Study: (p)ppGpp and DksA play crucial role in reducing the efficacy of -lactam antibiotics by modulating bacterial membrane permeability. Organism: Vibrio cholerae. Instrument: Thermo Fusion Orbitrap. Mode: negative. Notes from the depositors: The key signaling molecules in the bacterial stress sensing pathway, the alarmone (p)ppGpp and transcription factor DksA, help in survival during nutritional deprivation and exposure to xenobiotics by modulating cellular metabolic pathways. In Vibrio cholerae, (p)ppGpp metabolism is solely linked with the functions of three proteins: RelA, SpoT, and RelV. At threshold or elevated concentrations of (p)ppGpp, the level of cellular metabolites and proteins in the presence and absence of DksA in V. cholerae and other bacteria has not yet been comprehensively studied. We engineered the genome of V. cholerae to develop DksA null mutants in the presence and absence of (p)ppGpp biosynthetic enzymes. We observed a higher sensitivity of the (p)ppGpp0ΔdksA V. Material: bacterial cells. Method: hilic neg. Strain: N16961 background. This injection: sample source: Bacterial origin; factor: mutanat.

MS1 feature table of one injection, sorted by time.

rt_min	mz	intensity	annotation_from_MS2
0.05	132.8677	2.1e5
0.05	134.8647	1.4e5
0.05	134.8659	7.5e4
0.17	160.8419	2.2e5
0.17	162.8390	2.2e5
0.67	132.9463	7.4e4
0.85	666.0601	2.9e5
0.85	116.9284	2.6e5
0.88	421.2267	9.2e5	C20H37O7S-
0.88	321.2108	7.3e4
0.88	257.8193	6.5e4
0.88	255.8222	6.4e4
0.91	325.1845	6.5e6	C18H29O3S-
0.91	339.2001	6.3e6
0.91	265.1481	3.5e6	C12H26O4S [M-H]-
0.91	293.1795	1.3e6
0.91	473.2827	8.3e5	C28H42O4P-
0.91	309.1744	2.6e5
0.91	353.2156	1.3e5
0.91	337.2057	1.2e5
0.91	353.2005	1.2e5
0.91	423.1615	1.1e5
0.91	409.1458	8.6e4
0.91	413.1326	8.0e4
0.91	399.1170	7.9e4
0.91	437.1771	6.9e4
0.91	381.2318	5.5e4
0.94	311.1689	3.8e6	C17H27O3S-
0.94	485.2827	1.7e6
0.94	297.1531	1.0e6	C16H25O3S-
0.94	197.8079	1.2e5
0.97	719.4869	8.4e6	PG 32:1, C38H73O10P [M-H]-
0.97	745.5027	3.7e6	PG 34:2, C40H75O10P [M-H]-
0.97	717.4718	3.6e6	PG 32:2, C38H71O10P [M-H]-
0.97	339.2540	1.7e5
0.97	275.1689	1.3e5	C14H27O3S-
0.97	773.5342	1.0e5	PG 36:2, C42H79O10P [M-H]-
0.97	817.4645	8.5e4
0.97	759.5185	6.6e4
0.97	309.2437	5.9e4
1.00	691.4560	9.7e5	PG 30:1, C36H69O10P [M-H]-
1.00	351.2906	9.3e5	C22H39O3-
1.00	693.4727	3.0e5
1.00	665.4406	1.0e5	PG 28:0, C34H67O10P [M-H]-
1.00	337.2751	8.2e4
1.00	735.4825	7.5e4
1.00	711.4482	7.0e4
1.03	112.9854	1.4e6
1.03	134.8945	8.1e5
1.03	323.2593	4.0e5	C20H35O3-
1.03	136.8915	2.4e5
1.03	311.2957	1.5e5
1.03	585.3292	1.2e5
1.03	387.2673	1.0e5
1.03	135.8947	9.1e4
1.03	329.2699	6.6e4
1.05	253.2176	1.1e8
1.05	255.2329	5.1e7	C16H31O2-
1.05	281.2488	2.9e7
1.05	283.2643	1.9e7
1.05	613.5421	1.3e6
1.05	269.2487	1.3e6	C17H33O2-
1.05	443.2475	1.0e6
1.05	351.1944	1.0e6
1.05	656.5011	6.3e5
1.05	295.2643	5.7e5	C19H35O2-
1.05	267.2331	5.7e5	C17H31O2-
1.05	353.2101	4.7e5
1.05	658.5176	4.7e5
1.05	251.2020	4.3e5
1.05	126.9049	3.9e5
1.05	279.2332	2.8e5
1.05	337.1788	2.7e5
1.05	479.2242	2.6e5
1.05	488.2379	2.6e5
1.05	299.2228	2.2e5
1.05	379.2257	2.0e5
1.05	301.2385	1.5e5
1.05	381.2414	1.5e5
1.05	68.9955	1.4e5
1.05	339.1944	1.3e5
1.05	547.4141	1.0e5
1.05	295.2280	9.6e4
1.05	291.1964	9.2e4
1.05	313.0787	8.3e4
1.05	543.2963	7.9e4
1.05	365.2102	7.5e4
1.05	296.2232	7.4e4
1.05	327.2543	7.2e4
1.05	297.0475	6.2e4
1.09	227.2017	2.5e7
1.09	417.3222	2.1e7	C23H45O6-
1.09	374.2450	1.6e7	C21H32N3O3-
1.09	434.2660	1.4e7
1.09	365.2465	6.8e6
1.09	393.2777	6.0e6
1.09	410.2216	3.6e6
1.09	583.4943	3.5e6
1.09	628.4695	2.8e6
1.09	611.5257	2.6e6
1.09	403.3065	2.3e6
1.09	585.5105	2.0e6
1.09	269.2123	2.0e6
1.09	225.1861	1.6e6	C14H25O2-
1.09	630.4861	1.3e6
1.09	557.4786	1.3e6	C33H65O6-
1.09	400.3069	8.4e5
1.09	602.4540	7.8e5
1.09	241.2175	6.4e5
1.09	390.2401	6.0e5
1.09	297.2436	4.3e5
1.09	271.2280	3.7e5
1.09	301.1661	3.3e5
1.09	361.1874	3.2e5
1.09	325.1788	2.4e5
1.09	233.1548	1.6e5
1.09	335.2206	1.5e5
1.09	347.1716	1.3e5
1.09	253.2549	1.2e5
1.09	239.2018	1.2e5
1.09	545.3980	1.2e5
1.09	749.4970	1.1e5
1.09	697.4704	1.0e5
1.09	787.4709	9.8e4
1.09	327.1499	9.4e4
1.09	337.1430	8.7e4
1.09	205.1598	8.6e4
1.09	213.1861	7.8e4
1.09	415.3064	7.2e4
1.09	329.1658	6.0e4
1.12	389.2910	5.7e7
1.12	473.2181	3.0e7
1.12	375.2753	5.6e6
1.12	420.2504	3.5e6	C22H34N3O5-
1.12	449.1737	2.3e6
1.12	667.4218	1.9e6
1.12	372.2757	1.7e6	C20H38NO5-
1.12	361.2598	8.6e5	C19H37O6-
1.12	199.1704	4.8e5
1.12	670.4415	3.5e5
1.12	293.1760	3.3e5
1.12	642.4092	3.2e5
1.12	239.0598	2.3e5
1.12	695.4528	2.2e5
1.12	243.1967	1.6e5
1.12	824.4266	1.6e5
1.12	430.3538	1.6e5
1.12	267.1967	1.2e5
1.12	309.1709	1.0e5
1.12	277.1811	8.7e4
1.12	435.2336	8.3e4
1.12	299.2592	7.2e4
1.12	311.1633	6.7e4
1.12	137.0243	6.5e4
1.12	347.2440	6.5e4
1.12	515.2650	5.9e4
1.12	431.3018	5.9e4
1.15	459.2025	4.0e6
1.15	456.2029	1.2e6
1.15	463.3278	2.2e5
1.15	241.1811	1.5e5
1.15	402.3226	1.4e5
1.15	171.1390	1.0e5
1.15	152.0352	9.9e4
1.15	223.0285	8.2e4
1.15	367.2128	6.3e4
1.15	449.3122	5.6e4
1.17	183.1026	5.5e5	C10H15O3-
1.17	437.2407	2.1e5
1.17	215.1653	2.0e5
1.17	151.0399	1.3e5
1.17	139.1127	1.3e5
1.17	165.0408	1.2e5
1.17	233.0463	8.8e4
1.17	163.0400	8.5e4
1.17	267.1141	7.2e4
1.20	509.2885	1.4e6
1.20	134.8945	4.5e5
1.20	121.0293	4.5e5
1.20	144.0453	2.0e5
1.20	253.1448	1.5e5
1.20	136.8915	1.4e5
1.20	511.3042	1.4e5
1.20	157.1233	1.3e5
1.20	197.8079	9.9e4
1.20	195.8108	8.3e4
1.20	504.3081	6.6e4
1.23	483.2729	2.8e6	LPG 16:0, C22H45O9P [M-H]-
1.23	481.2574	1.2e6	LPG 16:1, C22H43O9P [M-H]-
1.23	129.0555	7.2e5
1.23	162.9398	1.3e5
1.23	455.2418	1.1e5
1.23	146.9658	1.0e5
1.23	135.9208	1.0e5
1.23	153.0192	7.8e4
1.23	153.8685	6.1e4
1.23	557.2056	5.9e4
1.26	108.9018	1.4e5
1.26	843.5148	1.2e5
1.26	110.8988	8.2e4
1.26	118.9306	6.2e4
1.26	115.0035	5.8e4
1.29	285.1263	5.7e4
1.32	686.4769	2.6e6
1.32	688.4930	1.1e6
1.32	714.5082	7.4e5	PE 34:2, C39H74NO8P [M-H]-
1.32	660.4614	7.0e5
1.32	115.0399	5.6e5
1.32	658.4457	2.5e5	PE 30:2, C35H66NO8P [M-H]-
1.32	260.0599	1.3e5	C10H14NO5S-
1.32	171.1026	1.1e5
1.35	165.0556	3.2e5	3-phenyllactic acid, C9H10O3 [M-H]-
1.35	80.9166	6.6e4
1.35	145.0505	5.9e4
1.38	452.2784	8.1e6
1.38	127.0399	5.1e5
1.38	422.3278	1.9e5
1.38	550.2555	1.5e5
1.38	83.0500	1.1e5
1.38	128.0174	1.0e5
1.38	229.0289	8.2e4
1.38	526.2110	7.8e4
1.38	171.0298	7.5e4
1.38	131.0712	7.4e4
1.38	78.9187	6.0e4
1.41	149.0277	1.7e5
1.44	217.0031	9.0e4
1.47	142.9751	2.9e5
1.50	87.0086	2.6e5
1.56	354.1421	8.4e4
1.56	127.0011	7.6e4
1.59	118.9306	8.4e4
1.59	137.0243	7.8e4
1.59	132.9463	5.5e4
1.62	116.9284	3.6e5
1.62	125.0355	2.2e5
1.62	128.9594	8.9e4
1.62	147.0662	8.5e4	C6H11O4-
1.68	255.8222	1.2e5
1.68	257.8193	1.1e5
1.71	332.6970	1.6e5
1.71	334.6942	1.3e5
1.71	330.6999	9.8e4
1.71	197.8079	8.6e4
1.71	406.6296	7.7e4
1.71	195.8108	7.6e4
1.71	482.5595	7.6e4
1.71	153.8685	7.4e4
1.71	408.6268	7.1e4
1.71	480.5622	6.7e4
1.71	316.7230	5.9e4
1.71	336.6916	5.7e4
1.74	134.8945	1.1e6
1.74	136.8915	3.2e5
1.74	293.0548	3.1e5
1.74	92.9278	1.9e5
1.74	277.0598	1.8e5
1.74	258.7643	1.6e5
1.74	330.0976	1.5e5
1.74	94.9249	1.3e5
1.74	135.8946	1.2e5
1.74	182.8345	1.1e5
1.74	184.8315	1.1e5
1.74	256.7672	1.1e5
1.74	260.7615	9.6e4
1.74	332.0592	8.4e4
1.74	162.8422	8.0e4
1.74	194.9059	6.9e4
1.74	181.0506	6.5e4	C9H9O4-
1.77	108.9018	9.7e5
1.77	110.8988	6.4e5
1.77	160.8419	1.5e5
1.77	162.8390	1.4e5
1.77	112.8958	1.1e5
1.77	220.9711	6.9e4
1.77	164.8394	6.9e4
1.82	111.0198	4.2e6	C4H3N2O2-
1.82	309.0842	3.0e5	C12H13N4O6-
1.82	158.9390	7.6e4
1.82	146.9965	5.6e4
1.85	345.0609	9.0e4	C12H14ClN4O6-
1.88	166.0509	6.4e4
1.97	263.0442	1.1e5
1.97	257.0435	8.1e4
2.06	478.2941	3.6e5	LPE 18:1, C23H46NO7P [M-H]-
2.12	452.2785	6.8e5	LPE 16:0, C21H44NO7P [M-H]-
2.12	450.2628	2.5e5	LPE 16:1, C21H42NO7P [M-H]-
2.18	449.1739	1.1e5
2.18	365.2466	6.5e4
2.21	195.9761	2.3e5
2.21	144.9698	1.4e5
2.21	197.9732	1.1e5
2.21	293.0548	8.0e4
2.21	329.4830	7.4e4
2.21	464.9866	6.2e4
2.24	409.9864	6.3e4
2.36	125.9462	1.4e5
2.36	694.0018	7.6e4
2.39	836.0096	1.2e5
2.39	838.6723	8.5e4
2.39	837.5074	7.5e4
2.42	142.9728	4.2e5
2.42	140.9757	4.2e5
2.42	72.9429	3.4e5
2.42	838.0065	1.8e5
2.42	193.9791	1.7e5
2.42	94.9903	1.0e5
2.42	694.6674	9.7e4
2.42	695.3332	9.2e4
2.42	462.9896	8.6e4
2.42	836.6753	8.2e4
2.42	301.9828	6.6e4
2.42	498.9909	6.4e4
2.42	498.3251	6.1e4
2.42	836.5089	5.9e4
2.42	328.4844	5.6e4
2.42	693.3360	5.6e4
2.45	70.9459	4.0e5
2.45	87.9724	1.9e5
2.45	80.9747	1.6e5
2.45	123.9491	1.4e5
2.45	89.9695	1.3e5
2.45	82.9717	7.8e4
2.45	330.4815	6.2e4
2.45	74.9400	5.9e4
2.48	117.0192	3.8e5	C4H5O4-
2.48	116.0351	1.0e5
2.48	112.9854	7.9e4
2.48	128.0352	7.5e4
2.48	102.0195	7.3e4
2.48	131.0348	7.0e4
2.48	410.2218	5.6e4
2.51	360.0718	2.6e5	C12H15ClN5O6-
2.51	115.0035	1.6e5
2.51	75.0086	1.1e5
2.51	129.0556	9.4e4
2.51	190.0179	8.9e4
2.51	88.0038	5.8e4
2.54	101.0242	9.8e5	C4H5O3-
2.54	257.0435	4.5e5
2.54	171.0078	3.9e5
2.54	134.0471	7.7e4
2.56	279.0391	1.5e7
2.56	280.0366	8.5e4
2.56	182.8345	6.3e4
2.56	184.8315	6.3e4
2.59	122.0246	5.6e6
2.59	306.0580	3.0e5
2.59	133.0505	2.3e5
2.59	320.8703	1.4e5
2.59	282.8963	1.3e5
2.59	366.0943	1.3e5	C15H16N3O8-
2.59	318.8731	1.3e5
2.59	284.8935	1.1e5
2.59	195.9573	7.3e4
2.59	322.8675	5.9e4
2.59	304.8964	5.7e4
2.59	302.8991	5.6e4
2.62	135.0311	3.9e6	C5H3N4O-
2.62	243.0624	3.4e6
2.62	134.8945	8.3e5
2.62	136.8915	2.6e5
2.62	160.8419	1.4e5
2.62	162.8390	1.4e5
2.62	229.1558	1.1e5	C11H21N2O3-
2.62	135.8946	8.7e4
2.62	92.0252	5.7e4
2.68	155.0097	3.7e6	C5H3N2O4-
2.68	145.0505	1.9e6	C6H9O4-
2.68	399.0795	1.8e6
2.68	111.0198	1.8e6
2.68	303.0835	3.2e5
2.68	289.0678	2.1e5
2.68	127.0399	9.7e4	C6H7O3-
2.68	311.0271	8.8e4
2.68	101.0606	7.8e4
2.68	208.9638	6.6e4
2.71	195.8108	6.5e4
2.71	228.9425	5.9e4
2.74	89.0242	8.3e5
2.74	324.0951	2.6e5	C12H14N5O6-
2.74	333.0941	7.2e4
2.77	329.1104	1.9e5	C12H17N4O7-
2.80	326.1108	6.9e4
2.83	325.0791	1.3e5
2.83	255.8222	9.3e4
2.83	257.8193	8.6e4
2.86	302.0663	2.8e5
2.86	116.9284	1.8e5
2.86	231.0446	8.9e4	C8H11N2O4S-
2.86	330.2036	7.4e4
2.86	165.0767	6.0e4
2.89	251.0787	3.2e5	C10H11N4O4-
2.89	185.0222	1.5e5
2.89	332.6970	1.2e5
2.89	258.7643	1.1e5
2.89	219.0875	1.0e5	C9H15O6-
2.89	287.0554	1.0e5	C10H12ClN4O4-
2.89	334.6942	9.7e4
2.89	389.2911	8.7e4	C21H41O6-
